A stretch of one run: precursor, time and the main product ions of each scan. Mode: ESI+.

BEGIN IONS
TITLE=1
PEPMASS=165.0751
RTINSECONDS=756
57.0370 63
69.0345 566
83.0493 152
85.0283 200
91.0427 133
99.0433 138
103.0383 175
105.0340 57
111.0430 350
119.0470 61
124.0201 93
124.0285 144
129.0556 999
147.0456 485
147.0665 868
149.0398 102
END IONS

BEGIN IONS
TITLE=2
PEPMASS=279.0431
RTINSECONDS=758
123.1175 93
143.0948 93
149.0237 999
202.1077 137
205.0855 126
END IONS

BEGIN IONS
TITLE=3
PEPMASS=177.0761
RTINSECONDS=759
61.0310 302
89.0616 999
149.0444 85
177.0766 173
END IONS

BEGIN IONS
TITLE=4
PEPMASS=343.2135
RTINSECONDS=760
81.0700 151
123.1138 112
123.1198 251
124.1188 290
143.0929 391
145.0494 142
159.0681 201
184.0946 114
189.0695 162
202.1066 999
216.1166 334
216.1259 395
217.1242 186
227.1326 101
228.1245 190
241.1451 157
243.1478 262
246.1373 668
247.1334 159
250.1527 160
261.8376 218
265.1628 313
271.8371 345
272.1630 139
284.1798 312
285.1984 114
324.2114 424
341.2490 186
END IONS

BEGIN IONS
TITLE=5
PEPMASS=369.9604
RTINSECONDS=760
81.0710 85
84.0825 64
123.1156 348
143.0946 250
145.0492 158
159.0657 75
184.1355 164
190.1243 76
193.1351 59
202.1071 999
203.1122 159
216.1218 136
227.1369 145
228.1210 65
245.1473 165
250.1573 113
284.1851 228
284.6854 186
285.1844 352
302.2001 175
324.2189 111
325.2206 62
325.7219 101
327.2321 140
341.2327 109
345.2366 128
367.2546 104
368.2671 68
END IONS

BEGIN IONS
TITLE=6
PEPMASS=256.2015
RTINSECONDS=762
140.1377 96
145.0502 325
202.1110 307
211.1465 999
221.0449 120
238.1041 915
238.1540 166
239.1337 42
243.1418 168
250.8255 43
END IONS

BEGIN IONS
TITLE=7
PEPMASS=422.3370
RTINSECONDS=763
182.1907 348
211.1438 934
212.1479 999
END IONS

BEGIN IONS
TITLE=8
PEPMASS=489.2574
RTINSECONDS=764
279.1201 999
286.1407 50
297.1244 104
443.2448 178
489.2578 806
END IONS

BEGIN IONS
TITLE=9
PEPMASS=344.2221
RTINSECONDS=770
81.0714 48
123.1167 221
128.1069 60
143.0936 128
145.0480 149
168.1411 68
184.1347 65
184.1697 57
185.1239 97
202.1080 653
203.1093 101
204.1216 184
213.1236 41
216.1220 106
227.1401 106
228.1278 52
243.1481 95
244.1546 999
245.1494 109
246.1465 51
250.1495 48
284.1884 95
284.6875 132
285.1882 115
302.2007 64
324.2123 58
324.2223 45
326.1601 58
END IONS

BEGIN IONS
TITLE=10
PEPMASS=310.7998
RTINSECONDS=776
81.0693 79
102.0904 139
123.1156 432
124.1099 70
126.0551 76
143.0941 296
145.0486 164
156.0981 168
171.1255 165
184.1320 97
193.1393 254
202.1068 999
215.1167 76
216.1233 266
227.1403 145
228.1272 145
234.1796 103
238.9172 185
243.1466 113
245.1557 77
250.1550 77
258.1682 146
277.1914 162
284.1910 184
285.2003 84
293.1917 194
301.2114 98
302.1988 510
END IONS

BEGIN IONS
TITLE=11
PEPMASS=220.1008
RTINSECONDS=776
104.0529 98
104.0597 70
133.0317 102
150.0584 999
172.0955 226
172.1057 157
174.0974 228
202.0921 194
205.1598 458
205.1891 87
END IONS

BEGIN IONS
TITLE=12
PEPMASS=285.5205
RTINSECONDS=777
58.0631 61
69.0341 66
111.0577 42
123.1199 671
129.0559 102
143.0940 381
145.0474 144
145.0618 72
156.1330 50
159.0665 251
179.1223 320
184.1344 135
202.1097 999
203.1120 113
214.1445 378
216.1194 161
216.1316 146
227.1506 240
228.1348 60
243.1474 403
245.1481 265
250.1586 63
267.1154 130
274.1660 296
END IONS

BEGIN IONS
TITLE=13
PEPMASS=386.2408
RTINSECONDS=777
81.0718 72
87.0426 317
123.1154 92
133.0838 72
145.0512 145
170.1055 70
184.1325 235
202.1091 509
203.1084 154
216.1229 143
227.1407 100
245.1468 194
250.1611 86
264.1042 219
282.0541 171
283.0873 135
285.1765 90
285.2087 67
296.0667 92
299.0436 737
301.0595 162
301.0789 179
305.7050 186
327.2326 121
340.0463 147
345.0547 999
369.1966 398
369.2151 555
END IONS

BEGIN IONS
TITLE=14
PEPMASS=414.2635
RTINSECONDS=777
87.0453 63
133.0567 34
133.0909 67
143.0915 17
143.1003 80
166.1577 38
193.1362 63
193.1473 61
202.1084 191
202.1347 42
216.1188 43
216.1341 86
228.1217 103
228.1465 22
245.1497 355
263.9981 24
285.1860 99
314.1721 207
314.1909 52
317.8828 104
324.2083 158
334.7325 107
369.2456 184
372.0700 28
383.7715 143
384.2636 57
385.2917 86
414.2599 999
END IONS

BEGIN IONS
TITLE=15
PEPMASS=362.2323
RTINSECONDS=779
81.0722 68
123.1133 320
143.0947 309
184.1333 122
190.1286 104
198.0344 63
201.1028 85
202.1069 999
203.1236 64
216.1192 199
224.9874 113
227.1449 192
243.1468 70
245.1473 235
258.1643 72
270.0925 99
284.1909 354
284.6905 66
285.1811 101
300.0573 234
314.0399 120
314.2132 106
324.2164 81
344.0442 70
344.0659 139
344.0967 279
344.1535 84
344.2124 209
END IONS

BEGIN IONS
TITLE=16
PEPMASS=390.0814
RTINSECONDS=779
102.0923 159
123.1145 271
143.0945 355
173.1183 138
184.1334 213
201.1113 409
202.1083 845
209.0047 152
216.1198 308
223.0679 235
227.1381 237
240.9890 434
245.1514 178
246.1247 137
250.1539 138
253.9985 279
282.0424 411
284.6863 265
300.0549 999
303.0428 122
304.0481 152
344.0484 583
344.0848 454
345.0693 325
357.0659 198
370.1877 168
373.1121 135
384.7324 274
END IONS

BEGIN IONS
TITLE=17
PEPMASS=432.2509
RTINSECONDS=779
132.1008 73
142.1231 63
170.1213 50
188.1309 173
202.1113 41
217.1283 43
245.1262 999
361.2303 58
END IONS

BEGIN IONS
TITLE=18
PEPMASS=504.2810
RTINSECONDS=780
159.0646 21
189.0746 19
216.1205 204
250.1240 29
290.1612 398
298.2134 17
504.2827 999
END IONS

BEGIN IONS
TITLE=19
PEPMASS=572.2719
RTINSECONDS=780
116.0705 649
171.0763 388
177.1034 308
188.1017 204
202.1051 198
227.1022 254
256.1646 331
284.1552 182
284.1678 296
341.1770 208
355.1597 369
371.1571 360
375.1605 314
428.1783 316
454.2387 259
460.2560 531
486.2282 228
488.2419 368
488.2607 358
505.1972 586
513.2273 336
513.2552 285
541.1997 209
541.2227 999
541.2486 701
542.2197 283
542.2426 188
572.2656 215
END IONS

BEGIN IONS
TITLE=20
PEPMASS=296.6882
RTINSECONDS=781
81.0699 50
120.0575 91
123.1159 234
143.0939 177
145.0508 102
156.1026 41
159.0674 51
162.0780 54
184.1338 162
190.1288 81
202.1065 635
216.1259 159
227.1347 44
227.7503 83
243.1497 203
245.1533 78
250.1553 165
256.8289 56
265.0253 66
272.8430 97
281.0531 999
284.1906 47
285.1777 115
285.6841 56
END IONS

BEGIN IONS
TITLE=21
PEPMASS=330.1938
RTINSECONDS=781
81.0716 61
84.0813 55
123.1158 168
143.0945 130
144.1057 54
145.0525 103
184.1335 86
198.1537 213
202.1066 433
203.1052 57
215.1113 67
216.1260 119
228.1184 34
243.1481 161
244.1345 39
245.1528 99
256.1203 32
284.0815 34
284.1861 77
284.6893 68
285.1466 68
288.8621 34
312.2007 89
315.1878 54
324.2176 36
324.2379 36
325.2167 91
330.1941 999
END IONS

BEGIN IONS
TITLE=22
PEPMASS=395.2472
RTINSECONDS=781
81.0690 102
120.0592 314
123.1148 298
143.0949 228
145.0498 125
184.1287 118
202.1087 999
216.1217 242
216.1329 140
234.1750 106
243.1585 108
245.1623 136
250.1506 82
250.1663 82
284.1677 117
284.1903 88
284.6871 410
285.1808 264
298.2042 210
320.1670 186
323.8701 172
324.2126 469
345.2174 81
377.1364 303
377.2259 152
384.7401 153
391.7445 343
395.2439 673
END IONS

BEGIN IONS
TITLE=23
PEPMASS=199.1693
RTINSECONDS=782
69.0729 336
111.0447 115
111.1172 999
140.9632 52
141.0905 104
153.0486 81
157.0638 55
158.0377 55
END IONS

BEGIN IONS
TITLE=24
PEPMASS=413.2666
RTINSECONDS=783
84.0823 114
123.1173 218
143.0940 464
145.0499 199
159.0659 104
184.1347 238
185.1253 155
202.1089 999
203.1229 118
216.1231 380
217.1345 114
245.1533 194
250.1659 98
284.1860 479
284.6846 366
284.8515 122
285.1863 584
286.1673 105
297.6985 125
324.2222 167
326.2226 131
356.2272 127
384.0503 294
384.2538 253
384.7362 263
385.2390 243
406.2785 125
406.7601 219
END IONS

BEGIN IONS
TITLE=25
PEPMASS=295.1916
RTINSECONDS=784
81.0757 127
102.0948 79
123.0749 81
123.1178 381
124.1251 70
140.1407 62
143.0960 597
145.0496 82
145.0632 57
184.1323 213
190.1327 58
202.1108 999
216.1257 308
227.1413 158
228.1267 71
232.1350 64
243.1523 82
243.8328 114
243.8801 49
245.1495 107
245.1752 49
250.1559 50
256.8290 50
277.1864 174
284.1814 106
284.1983 53
284.6905 71
285.1869 177
END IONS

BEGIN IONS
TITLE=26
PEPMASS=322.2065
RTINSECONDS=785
81.0688 157
123.1163 608
143.0948 498
162.0808 147
165.1075 436
184.1347 291
188.9868 374
193.1421 192
202.1048 999
216.1239 620
227.1374 410
234.0218 238
245.1473 279
246.1266 141
246.1463 138
250.1603 336
265.1600 227
271.1744 145
271.8346 145
272.1708 228
278.1762 167
284.1840 283
286.1897 132
286.6835 141
289.1854 121
302.1942 153
304.1444 170
322.2087 444
END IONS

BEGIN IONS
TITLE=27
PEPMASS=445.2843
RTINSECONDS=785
73.0484 43
123.1158 60
147.0653 62
170.1558 52
202.1063 171
216.1250 80
227.1403 76
245.1469 81
250.1597 69
284.1915 78
284.6840 96
285.1838 51
324.9924 89
327.2281 48
341.0156 999
367.2622 45
384.7353 41
408.7671 92
409.0133 62
416.2116 44
429.0956 139
445.2829 47
END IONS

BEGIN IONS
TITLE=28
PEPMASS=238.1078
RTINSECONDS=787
57.0723 50
116.9655 72
120.0824 577
145.9963 60
146.9739 40
150.9116 41
166.0842 87
178.0573 45
192.0011 46
192.1000 999
221.0779 115
238.1107 824
END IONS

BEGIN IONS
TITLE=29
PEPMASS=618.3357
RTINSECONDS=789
103.0409 69
133.0869 59
147.0660 72
155.0705 70
191.0920 45
213.1609 44
217.1041 48
363.1730 64
368.2606 120
582.3868 999
601.2892 146
601.3107 165
601.3345 45
618.3286 183
END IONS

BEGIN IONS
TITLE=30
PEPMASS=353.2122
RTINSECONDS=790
123.1159 303
143.0947 361
145.0499 122
159.0644 75
184.1324 94
190.1237 88
202.1059 999
203.1086 114
215.1177 80
216.1222 243
227.1325 97
228.1302 81
238.1416 90
243.1472 121
245.1525 188
250.1560 131
268.0988 69
284.1885 152
299.6800 100
299.9350 68
303.1815 138
312.0898 342
315.1671 117
322.1771 77
324.2156 97
346.1503 236
347.1466 70
353.2142 127
END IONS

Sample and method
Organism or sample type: Aspergillus sydowii
Instrument: TripleTOF 5600
Run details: strain: EXF-12860; time: 4 days; method: TripleTOF 5600+ positive, Phenyl-Hexyl nanoLC; material: culture supernatant; treatment: 1 M NaCl (optimal)
Project: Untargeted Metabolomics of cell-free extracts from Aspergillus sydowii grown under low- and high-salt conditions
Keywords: untargeted metabolomics, exometabolome, aspergillus
Repository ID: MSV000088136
